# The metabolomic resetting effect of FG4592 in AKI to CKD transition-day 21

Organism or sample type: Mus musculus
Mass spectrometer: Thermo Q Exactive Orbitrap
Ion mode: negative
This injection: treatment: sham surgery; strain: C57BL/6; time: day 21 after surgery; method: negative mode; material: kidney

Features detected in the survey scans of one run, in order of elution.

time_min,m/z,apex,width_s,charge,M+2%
11.17,606.246,2.3e4,3,-,-
11.17,211.134,2.2e4,10,-,-
11.19,135.970,4.0e5,6,-,-
11.19,136.998,3.9e5,6,-,-
11.19,271.062,1.2e5,3,-,-
11.19,125.899,4.9e4,5,-,-
11.19,591.240,4.4e4,2,-,-
11.19,172.039,2.9e4,52,-,-
11.19,174.076,2.6e4,4,-,-
11.19,375.276,2.5e4,5,-,-
11.20,121.028,3.2e5,24,-,-
11.20,125.928,2.1e5,124,-,-
11.20,126.928,3.1e4,45,-,-
11.20,150.039,2.6e4,16,-,-
11.20,155.034,2.2e4,16,-,-
11.20,145.998,2.2e4,4,-,-
11.20,241.181,2.2e4,4,-,-
11.21,221.154,3.7e4,9,-,-
11.21,278.982,3.4e4,46,-,-
11.21,188.092,2.9e4,6,-,-
11.21,184.097,2.5e4,33,-,-
11.21,155.009,2.5e4,13,-,-
11.21,163.003,2.5e4,12,-,-
11.22,135.970,4.2e5,3,-,-
11.22,137.023,3.3e5,75,-,-
11.22,118.050,3.0e5,246,-,-
11.22,192.102,2.5e4,12,-,-
11.22,146.081,2.4e4,15,-,-
11.22,103.002,2.3e4,4,-,-
11.22,139.039,2.2e4,16,-,-
11.23,278.140,1.0e5,4,-,-
11.23,309.171,9.8e4,8,-,-
11.23,236.105,6.8e4,9,-,-
11.23,146.907,6.3e4,66,-,-
11.23,125.899,5.6e4,5,-,-
11.23,166.043,3.3e4,10,-,-
11.23,334.211,3.0e4,7,-,-
11.23,154.025,2.8e4,16,-,-
11.23,316.948,2.5e4,11,-,-
11.24,162.055,1.7e5,4,-,-
